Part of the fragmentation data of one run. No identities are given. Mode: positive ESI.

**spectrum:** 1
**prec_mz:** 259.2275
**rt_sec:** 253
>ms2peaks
98.0969 : 975; 102.0804 : 512; 109.0877 : 438
112.1145 : 562; 127.0406 : 595; 133.0935 : 430
136.1134 : 620; 146.0956 : 496; 149.1374 : 413
150.1347 : 686; 156.1595 : 455; 164.1404 : 1000
178.1586 : 521; 181.0462 : 537; 182.9524 : 455
184.9485 : 405; 188.1028 : 405; 189.0456 : 562
191.9766 : 413; 193.1752 : 430; 196.0208 : 570
197.8726 : 512; 208.9556 : 537; 213.9709 : 446
221.0473 : 405; 244.2095 : 455; 248.0592 : 430
254.9553 : 421

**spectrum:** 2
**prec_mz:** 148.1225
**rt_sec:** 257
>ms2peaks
94.0646 : 105; 103.0522 : 46; 106.0048 : 236
107.0727 : 99; 108.9861 : 86; 112.1101 : 91
116.0596 : 70; 116.9898 : 55; 117.0673 : 99
120.0774 : 95; 120.0949 : 86; 121.0915 : 95
122.0968 : 122; 124.0144 : 373; 124.1104 : 103
125.9641 : 40; 130.0395 : 84; 132.0055 : 57
134.0276 : 67; 134.0976 : 417; 135.1052 : 1000
135.1358 : 124; 136.1093 : 99

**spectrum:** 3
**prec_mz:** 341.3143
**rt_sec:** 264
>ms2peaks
98.0941 : 118; 119.0830 : 112; 121.1002 : 100
124.1131 : 522; 140.1109 : 112; 141.1352 : 98
159.0228 : 89; 164.9497 : 92; 167.0626 : 100
170.0625 : 130; 171.0944 : 120; 182.1863 : 203
184.2039 : 98; 192.9294 : 114; 197.0507 : 111
197.0730 : 118; 207.1761 : 109; 223.0078 : 112
235.1305 : 125; 238.9545 : 96; 239.0529 : 92
250.2533 : 1000; 251.2507 : 288; 266.0661 : 98
267.2726 : 101; 281.1717 : 107; 311.1928 : 129
341.3142 : 165

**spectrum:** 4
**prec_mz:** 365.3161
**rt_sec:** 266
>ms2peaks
91.0452 : 118; 91.0570 : 109; 95.0825 : 98
105.0712 : 100; 113.0645 : 133; 121.1045 : 124
123.1167 : 129; 124.1119 : 220; 131.0854 : 113
133.1080 : 100; 135.0802 : 97; 138.1226 : 100
143.0828 : 95; 145.0200 : 98; 146.0211 : 104
147.0788 : 109; 155.0623 : 118; 185.1233 : 95
207.0528 : 106; 208.2114 : 148; 218.1955 : 104
234.8558 : 102; 274.2530 : 1000; 275.2552 : 304
287.9089 : 98; 291.2773 : 219; 344.1968 : 102
348.2814 : 97

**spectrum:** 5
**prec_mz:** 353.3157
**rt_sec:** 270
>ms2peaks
112.9905 : 132; 121.1067 : 139; 124.1119 : 208
155.1144 : 110; 159.1171 : 121; 162.9772 : 152
167.0728 : 113; 178.8891 : 196; 183.0657 : 119
208.2107 : 230; 224.9377 : 141; 225.0511 : 141
229.1148 : 135; 229.1600 : 150; 239.0897 : 119
250.0759 : 117; 276.2700 : 1000; 277.2810 : 214
278.2757 : 117; 291.2858 : 174; 293.2890 : 115
293.2942 : 190; 294.3031 : 119; 319.1953 : 113
336.2955 : 245; 337.2283 : 135; 337.3051 : 150
351.1994 : 126

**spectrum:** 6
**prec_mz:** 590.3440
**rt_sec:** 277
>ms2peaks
104.1081 : 213; 136.0070 : 122; 165.0109 : 150
184.0721 : 1000; 185.0735 : 162; 199.1008 : 175
201.1194 : 175; 202.0688 : 122; 216.1483 : 147
249.9217 : 147; 283.1438 : 153; 360.2754 : 131
365.9525 : 231; 366.8820 : 159; 390.2543 : 112
399.8599 : 119; 407.9110 : 169; 433.0508 : 213
440.2494 : 169; 442.2310 : 116; 472.8600 : 119
476.9542 : 134; 495.2329 : 125; 527.1495 : 128
538.8288 : 147; 554.3221 : 247; 572.3379 : 538
590.3472 : 306

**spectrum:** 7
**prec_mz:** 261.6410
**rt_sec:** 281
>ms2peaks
107.0846 : 908; 113.9848 : 750; 121.0322 : 789
137.0674 : 684; 141.1280 : 776; 154.0874 : 763
159.1206 : 658; 168.0776 : 763; 178.1552 : 684
179.0356 : 776; 187.1434 : 698; 196.1297 : 829
196.9836 : 724; 197.1260 : 698; 198.0408 : 711
206.1203 : 671; 208.0966 : 698; 211.1451 : 724
230.1190 : 921; 235.1299 : 698; 235.1640 : 763
240.0662 : 711; 244.1306 : 1000; 248.7402 : 947
249.1044 : 947

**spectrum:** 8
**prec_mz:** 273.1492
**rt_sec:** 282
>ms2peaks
91.0543 : 249; 105.0692 : 613; 107.0848 : 294
113.9845 : 598; 131.0827 : 258; 145.1011 : 327
159.1167 : 309; 188.2204 : 225; 189.0787 : 240
190.0565 : 252; 194.1060 : 300; 208.1005 : 339
213.1272 : 360; 222.1355 : 354; 231.1438 : 240
235.1277 : 255; 244.1299 : 1000; 253.1384 : 760
271.1854 : 285

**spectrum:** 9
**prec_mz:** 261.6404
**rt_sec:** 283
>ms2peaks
107.0874 : 879; 125.0610 : 649; 129.0382 : 865
133.1006 : 852; 135.0062 : 622; 139.0762 : 784
149.0987 : 554; 151.0491 : 487; 164.9164 : 852
168.0957 : 784; 174.9029 : 581; 194.9415 : 784
195.1110 : 716; 204.0399 : 581; 214.1372 : 473
216.8776 : 473; 218.9341 : 608; 220.1017 : 757
222.1526 : 595; 222.1823 : 838; 227.8844 : 460
232.1129 : 689; 232.2039 : 1000; 236.9589 : 527
237.9494 : 446; 253.1317 : 973; 256.0755 : 568

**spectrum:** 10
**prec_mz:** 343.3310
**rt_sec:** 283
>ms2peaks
98.0966 : 113; 113.0730 : 104; 123.0815 : 106
123.1146 : 109; 142.9758 : 109; 183.0711 : 86
184.2067 : 136; 196.1939 : 88; 198.2229 : 104
199.2189 : 79; 202.0632 : 81; 218.9164 : 90
219.0843 : 94; 221.1363 : 83; 226.9570 : 109
233.0781 : 79; 252.2671 : 1000; 253.1064 : 129
253.2753 : 88; 254.2856 : 104; 263.1136 : 106
266.2861 : 367; 269.2862 : 117; 275.1506 : 86
281.1282 : 94; 285.1467 : 83; 297.1606 : 79
340.1548 : 92

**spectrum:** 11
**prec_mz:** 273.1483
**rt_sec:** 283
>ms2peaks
97.0978 : 349; 99.0391 : 360; 107.0850 : 640
116.0038 : 366; 128.0387 : 337; 128.9840 : 378
136.9743 : 384; 149.9261 : 442; 161.0116 : 395
173.0235 : 366; 183.0577 : 448; 190.1009 : 366
192.9764 : 326; 204.1024 : 384; 213.1278 : 477
214.0993 : 430; 216.1075 : 320; 225.1049 : 407
229.0757 : 326; 231.1890 : 372; 232.9292 : 337
233.1358 : 360; 234.1183 : 419; 244.1268 : 982
250.9327 : 360; 253.1395 : 1000

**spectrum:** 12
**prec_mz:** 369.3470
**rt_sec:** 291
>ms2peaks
137.1233 : 173; 142.0587 : 111; 142.9805 : 129
144.0629 : 132; 150.0967 : 132; 157.0787 : 152
160.0106 : 155; 173.0810 : 123; 176.9830 : 232
187.1488 : 120; 188.9200 : 141; 194.0144 : 158
194.1947 : 120; 208.0994 : 114; 241.8518 : 182
260.0846 : 132; 269.9364 : 202; 271.1673 : 120
277.0785 : 191; 278.2852 : 1000; 279.2922 : 299
279.3357 : 132; 298.8989 : 126; 299.2706 : 120
307.1579 : 120; 310.2910 : 132; 349.2366 : 135
360.0979 : 167

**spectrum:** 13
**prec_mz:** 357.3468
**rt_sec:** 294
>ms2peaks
107.0828 : 122; 120.0925 : 99; 124.1235 : 122
128.9996 : 106; 130.0211 : 129; 143.1540 : 124
154.9581 : 129; 157.0162 : 108; 158.9272 : 87
159.1180 : 120; 184.1740 : 138; 195.0330 : 131
207.0269 : 122; 211.1449 : 124; 266.2834 : 1000
267.2887 : 186; 267.9519 : 97; 268.0316 : 117
268.2973 : 94; 272.2661 : 126; 283.3084 : 97
290.1791 : 87; 294.9106 : 103; 299.1293 : 113
310.1716 : 120; 310.9221 : 92; 340.3238 : 80
355.1599 : 133

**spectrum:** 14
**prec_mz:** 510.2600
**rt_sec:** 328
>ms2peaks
104.1059 : 179; 105.1089 : 93; 125.0002 : 225
137.1351 : 128; 140.1109 : 143; 151.0688 : 109
155.0798 : 97; 162.1349 : 112; 163.0256 : 97
184.0746 : 1000; 184.1985 : 120; 185.0799 : 171
194.1116 : 130; 211.0614 : 88; 220.0575 : 128
251.0873 : 86; 297.2327 : 86; 317.1189 : 114
374.2417 : 107; 377.2353 : 90; 409.2992 : 88
422.8051 : 109; 433.1815 : 101; 437.2608 : 88
448.2658 : 101; 465.0040 : 110; 508.2680 : 86
510.2608 : 179

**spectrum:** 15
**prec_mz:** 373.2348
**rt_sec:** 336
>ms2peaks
95.0873 : 175; 97.0978 : 133; 127.0048 : 136
161.9954 : 119; 180.9554 : 119; 184.9771 : 150
198.0072 : 169; 202.0661 : 175; 206.9240 : 125
208.9530 : 158; 225.8819 : 142; 238.0600 : 125
241.1034 : 267; 256.0595 : 108; 260.9905 : 111
268.2616 : 1000; 269.2652 : 125; 272.2335 : 111
281.8427 : 139; 295.8514 : 128; 322.1646 : 139
325.1681 : 117; 334.1608 : 319; 337.1516 : 144
339.1681 : 125; 354.1969 : 131; 355.1677 : 133
373.2356 : 142

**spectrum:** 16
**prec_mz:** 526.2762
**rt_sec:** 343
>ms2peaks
104.1073 : 274; 107.0869 : 142; 111.1160 : 145
117.0693 : 294; 119.0804 : 140; 123.1255 : 152
155.0151 : 130; 165.1668 : 142; 168.0781 : 1000
169.0791 : 306; 173.0293 : 130; 184.0767 : 162
207.1758 : 142; 209.1945 : 137; 235.2108 : 243
267.2356 : 135; 283.2379 : 140; 284.2327 : 137
293.2144 : 203; 303.1423 : 127; 309.2442 : 135
392.8941 : 118; 409.1738 : 130; 414.2619 : 132
429.2322 : 118; 432.8890 : 127; 469.2376 : 213
517.2667 : 130

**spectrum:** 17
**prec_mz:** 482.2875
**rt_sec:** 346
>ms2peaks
105.0722 : 162; 125.1346 : 149; 127.0520 : 157
128.0764 : 162; 135.1186 : 182; 137.0909 : 165
148.0944 : 185; 155.0080 : 154; 168.0773 : 237
169.0868 : 165; 173.0292 : 154; 177.1527 : 171
182.0624 : 160; 184.0737 : 1000; 193.1950 : 160
197.1123 : 149; 217.1962 : 292; 235.2049 : 300
239.2372 : 162; 242.9458 : 176; 267.1223 : 209
267.2296 : 240; 283.2318 : 165; 285.2309 : 226
294.1733 : 165; 309.2427 : 320; 349.1924 : 154
479.6969 : 154

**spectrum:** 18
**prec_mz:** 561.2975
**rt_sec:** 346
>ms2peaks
102.0947 : 75; 121.1002 : 48; 133.1030 : 52
146.9813 : 178; 184.0745 : 66; 266.0563 : 42
288.0680 : 52; 309.0201 : 61; 359.2573 : 73
360.2560 : 45; 371.2142 : 42; 381.2398 : 144
382.1721 : 55; 441.3656 : 42; 450.1642 : 44
477.1634 : 60; 492.2618 : 44; 494.9059 : 45
498.4763 : 52; 498.5052 : 42; 505.2319 : 1000
506.2381 : 155; 511.1798 : 50; 512.9091 : 57
524.3073 : 43; 541.2992 : 61; 542.3260 : 64
554.4166 : 44

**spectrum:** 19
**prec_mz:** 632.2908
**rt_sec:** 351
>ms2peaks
104.1060 : 879; 105.1128 : 318; 165.0646 : 140
185.0772 : 123; 202.0631 : 123; 246.0886 : 129
292.2066 : 118; 294.2309 : 137; 311.2627 : 148
316.0350 : 123; 324.0348 : 159; 333.1945 : 121
345.1647 : 219; 462.2995 : 164; 477.1903 : 142
484.1744 : 134; 496.2539 : 241; 501.4927 : 118
505.2288 : 929; 506.2381 : 573; 513.3005 : 134
516.3124 : 151; 518.3085 : 153; 521.2169 : 153
561.1935 : 148; 561.3019 : 153; 564.3038 : 1000
565.3075 : 249

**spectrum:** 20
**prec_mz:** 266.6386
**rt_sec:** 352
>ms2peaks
91.0528 : 134; 95.0904 : 132; 104.1075 : 620
112.9916 : 456; 113.9955 : 132; 118.9199 : 192
123.1190 : 143; 124.9992 : 304; 125.0655 : 156
136.9311 : 326; 136.9999 : 132; 139.0299 : 270
151.0151 : 145; 152.0414 : 145; 154.9432 : 259
159.0554 : 145; 162.9481 : 250; 172.9554 : 145
180.9586 : 199; 184.0734 : 1000; 192.0900 : 158
192.9566 : 216; 208.0019 : 218; 210.9671 : 341
216.0139 : 138; 228.9803 : 205; 240.0280 : 203
240.1006 : 328

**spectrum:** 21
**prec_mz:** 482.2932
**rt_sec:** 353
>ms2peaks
104.1061 : 361; 125.0032 : 106; 153.0542 : 119
169.0828 : 121; 173.0204 : 123; 184.0739 : 1000
193.1562 : 138; 207.2019 : 127; 210.9255 : 94
217.1944 : 140; 223.0613 : 138; 236.9743 : 127
249.2208 : 129; 250.2461 : 111; 253.2237 : 136
283.2236 : 115; 299.2587 : 102; 312.1661 : 100
313.1338 : 104; 359.2490 : 96; 389.1953 : 102
414.1937 : 131; 441.1940 : 123; 445.2456 : 115
463.2762 : 106; 464.3134 : 111; 473.1461 : 100
480.4337 : 109

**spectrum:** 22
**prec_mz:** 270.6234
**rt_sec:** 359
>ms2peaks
107.0190 : 203; 125.0098 : 230; 131.1036 : 243
131.9664 : 261; 135.1171 : 190; 136.9299 : 1000
154.9421 : 558; 172.9484 : 283; 173.0443 : 248
175.1082 : 270; 180.9285 : 212; 180.9564 : 363
184.0723 : 403; 188.9208 : 310; 192.9640 : 562
196.9505 : 221; 196.9779 : 190; 207.9730 : 243
208.9586 : 283; 210.9704 : 195; 221.0711 : 292
228.9804 : 367; 232.0400 : 212; 233.1904 : 208
250.1891 : 190; 252.2742 : 190; 254.2863 : 221
257.0157 : 270

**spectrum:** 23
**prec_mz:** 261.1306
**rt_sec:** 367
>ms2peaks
104.1052 : 116; 130.9966 : 89; 136.9300 : 89
152.9605 : 72; 154.9434 : 111; 162.9568 : 84
164.9240 : 35; 180.9509 : 116; 192.9542 : 74
196.9472 : 89; 200.9191 : 81; 210.9637 : 81
213.9216 : 72; 213.9653 : 114; 221.1451 : 61
222.0102 : 72; 222.1733 : 98; 223.0285 : 70
234.0026 : 91; 236.9864 : 61; 239.9243 : 63
246.9949 : 65; 254.9889 : 53; 256.9551 : 63
258.0518 : 112; 259.1130 : 114; 261.1297 : 1000

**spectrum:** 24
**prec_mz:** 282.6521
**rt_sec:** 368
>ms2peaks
102.9228 : 248; 104.1050 : 306; 109.1003 : 252
112.9922 : 252; 118.9221 : 293; 124.9943 : 509
132.9973 : 248; 145.0153 : 261; 162.9488 : 252
167.0369 : 311; 168.0389 : 306; 180.9600 : 252
181.0267 : 450; 184.0721 : 1000; 191.0333 : 406
192.9550 : 261; 210.9639 : 324; 217.1620 : 252
226.0100 : 306; 235.1061 : 369; 237.9710 : 324
241.1066 : 293; 246.1325 : 284; 247.1389 : 342
258.0411 : 275; 258.1114 : 279; 274.1546 : 270
275.1506 : 257

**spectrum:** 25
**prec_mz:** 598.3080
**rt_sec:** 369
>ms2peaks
104.1064 : 1000; 105.1129 : 172; 125.0010 : 135
146.9804 : 162; 165.1287 : 117; 173.0759 : 135
198.0829 : 105; 262.0881 : 117; 278.9036 : 166
317.2145 : 123; 403.0182 : 107; 413.2620 : 151
449.1911 : 143; 449.2308 : 115; 454.2139 : 119
463.2375 : 137; 465.1971 : 109; 471.2480 : 996
472.2494 : 669; 473.2599 : 156; 500.7403 : 125
530.3203 : 525; 530.4175 : 111; 531.3253 : 234
532.3167 : 204; 537.2549 : 141; 538.2641 : 184
596.3176 : 164

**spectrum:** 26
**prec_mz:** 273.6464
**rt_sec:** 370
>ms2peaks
104.1073 : 588; 112.9928 : 427; 118.9937 : 270
121.0147 : 273; 121.1023 : 202; 124.9998 : 225
136.9318 : 667; 149.0136 : 217; 150.1308 : 214
156.9690 : 225; 162.9481 : 914; 165.1593 : 281
173.0575 : 198; 180.9596 : 389; 181.0330 : 198
184.0737 : 1000; 186.0750 : 229; 192.9561 : 214
198.9706 : 397; 210.9690 : 273; 211.9672 : 322
214.9168 : 315; 222.0251 : 202; 227.0829 : 214
228.9774 : 315; 246.9887 : 296; 251.1188 : 236
255.2608 : 221

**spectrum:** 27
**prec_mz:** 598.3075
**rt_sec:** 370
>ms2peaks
104.1070 : 1000; 144.0415 : 188; 146.9828 : 510
203.0064 : 161; 233.9296 : 164; 262.9200 : 168
265.0023 : 192; 283.0334 : 253; 322.0712 : 154
328.8822 : 209; 331.1454 : 168; 334.2273 : 178
378.0589 : 178; 391.2788 : 212; 433.2332 : 158
469.1673 : 164; 471.2430 : 733; 472.2520 : 644
473.2614 : 312; 501.2658 : 199; 508.3306 : 185
515.7973 : 171; 530.3213 : 729; 531.3439 : 264
531.3802 : 168; 532.3361 : 171; 537.2569 : 185
541.2061 : 175

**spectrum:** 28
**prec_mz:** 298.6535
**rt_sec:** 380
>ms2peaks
96.0885 : 200; 104.1068 : 330; 109.0981 : 240
150.9634 : 200; 154.9433 : 193; 167.0367 : 287
169.0438 : 233; 178.0462 : 213; 180.9609 : 313
184.0731 : 1000; 192.9615 : 300; 198.0519 : 260
208.0047 : 247; 208.8925 : 200; 210.9665 : 273
211.9758 : 223; 222.0099 : 193; 225.9835 : 243
226.0175 : 257; 228.9710 : 350; 236.9793 : 357
240.0370 : 397; 240.0968 : 340; 254.9936 : 320
260.7119 : 223; 269.7336 : 197; 277.0124 : 200
281.1732 : 213

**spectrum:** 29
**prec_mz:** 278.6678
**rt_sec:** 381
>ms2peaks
104.1078 : 1000; 112.9911 : 201; 113.9912 : 93
125.0021 : 141; 130.0280 : 112; 131.0003 : 204
136.9261 : 155; 149.0134 : 95; 151.0589 : 122
154.9454 : 352; 162.9479 : 228; 180.9559 : 398
184.0738 : 987; 192.9575 : 702; 198.9703 : 158
208.0060 : 250; 210.9687 : 411; 226.0131 : 288
228.9817 : 117; 236.9822 : 188; 240.0292 : 221
252.0215 : 152; 254.9990 : 360; 258.0367 : 141
259.1227 : 163; 260.7655 : 104; 261.1625 : 177
273.0079 : 196

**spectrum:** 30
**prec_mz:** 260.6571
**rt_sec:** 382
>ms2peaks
102.0926 : 163; 104.1065 : 656; 108.0717 : 158
112.9918 : 366; 114.9942 : 203; 121.0224 : 175
124.9996 : 349; 131.0030 : 425; 136.9323 : 321
140.9531 : 163; 148.0265 : 189; 149.0185 : 163
158.0405 : 177; 162.9490 : 704; 166.0574 : 194
172.9501 : 242; 180.9575 : 186; 182.9607 : 160
184.0735 : 1000; 187.0754 : 177; 192.9568 : 521
198.9670 : 206; 199.9386 : 186; 210.9692 : 527
219.0813 : 166; 228.9811 : 313; 244.0273 : 324
258.0392 : 332

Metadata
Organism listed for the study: Scleractinia
Instrument: maXis
Preparation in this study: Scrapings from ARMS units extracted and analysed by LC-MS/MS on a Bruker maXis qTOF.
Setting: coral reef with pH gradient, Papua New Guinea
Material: ARMS unit scrapings
Method: maXis qTOF LC-MS
Study: Papua New Guinea pH gradient ARMS
Keywords: marine, coral, ARMS
